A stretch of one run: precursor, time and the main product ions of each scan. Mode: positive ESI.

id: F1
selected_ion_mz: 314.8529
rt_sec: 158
msms:
  - [70.0650, 61]
  - [105.0317, 389]
  - [131.0003, 50]
  - [136.0737, 42]
  - [149.0584, 999]
  - [150.0623, 152]
  - [211.1192, 48]

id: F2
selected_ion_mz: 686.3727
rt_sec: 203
msms:
  - [155.0812, 255]
  - [171.1107, 102]
  - [240.1685, 127]
  - [247.1259, 65]
  - [267.1553, 64]
  - [268.1630, 238]
  - [327.1677, 70]
  - [383.1931, 233]
  - [384.1921, 62]
  - [401.2020, 60]
  - [412.2571, 59]
  - [422.2442, 84]
  - [496.2817, 63]
  - [514.2866, 999]
  - [515.2866, 267]
  - [516.2823, 55]

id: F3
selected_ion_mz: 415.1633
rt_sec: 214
msms:
  - [171.0310, 62]
  - [173.0578, 53]
  - [191.0362, 80]
  - [209.0483, 359]
  - [227.0579, 999]
  - [228.0614, 139]
  - [245.0687, 785]
  - [263.0799, 87]
  - [270.2086, 47]
  - [283.0145, 56]

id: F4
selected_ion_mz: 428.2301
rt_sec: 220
msms:
  - [269.1113, 54]
  - [428.2296, 999]

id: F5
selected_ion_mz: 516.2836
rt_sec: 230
msms:
  - [144.0753, 19]
  - [513.2847, 34]
  - [516.2817, 999]

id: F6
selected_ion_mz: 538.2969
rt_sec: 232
msms:
  - [535.2937, 31]
  - [535.7806, 24]
  - [538.2958, 999]

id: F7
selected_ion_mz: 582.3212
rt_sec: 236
msms:
  - [89.0607, 39]
  - [337.1028, 36]
  - [582.3240, 999]

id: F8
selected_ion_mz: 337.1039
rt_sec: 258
msms:
  - [292.1971, 52]
  - [335.1821, 999]
  - [337.1018, 418]

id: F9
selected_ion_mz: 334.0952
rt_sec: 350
msms:
  - [105.0323, 788]
  - [106.0361, 68]
  - [149.0584, 999]
  - [150.0624, 105]
  - [160.9899, 613]
  - [161.9929, 42]
  - [179.0006, 319]
  - [197.0112, 168]
  - [249.0426, 82]
  - [267.0535, 45]

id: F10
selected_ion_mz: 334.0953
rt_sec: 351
msms:
  - [77.0377, 49]
  - [105.0325, 951]
  - [106.0357, 82]
  - [149.0584, 999]
  - [150.0612, 90]
  - [160.9901, 639]
  - [161.9939, 47]
  - [179.0005, 360]
  - [197.0111, 165]
  - [249.0425, 92]
  - [267.0527, 50]

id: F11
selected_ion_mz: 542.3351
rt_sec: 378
msms:
  - [83.0853, 59]
  - [135.1153, 67]
  - [146.9807, 999]
  - [149.1355, 50]
  - [184.0747, 50]
  - [337.1038, 89]
  - [339.2903, 578]
  - [340.2920, 108]
  - [485.2639, 553]
  - [486.2655, 76]
  - [542.3351, 320]

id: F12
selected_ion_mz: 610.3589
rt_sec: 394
msms:
  - [89.0574, 27]
  - [121.0639, 12]
  - [133.0869, 22]
  - [166.0906, 10]
  - [177.1132, 15]
  - [184.1035, 11]
  - [188.0978, 9]
  - [221.1362, 10]
  - [271.1493, 14]
  - [287.1455, 10]
  - [365.1345, 20]
  - [407.2061, 21]
  - [451.2339, 28]
  - [495.2534, 10]
  - [507.2730, 13]
  - [537.2914, 11]
  - [566.3241, 10]
  - [595.3385, 16]
  - [608.0148, 80]
  - [608.3503, 94]
  - [608.6894, 41]
  - [610.3572, 999]

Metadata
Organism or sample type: Homo sapiens
Instrument: maXis
Sample: clinical group: pregnant; method: C18 RP-UHPLC, positive, Bruker maXis Impact; material: vaginal swab; treatment: before probiotic supplement
Dataset: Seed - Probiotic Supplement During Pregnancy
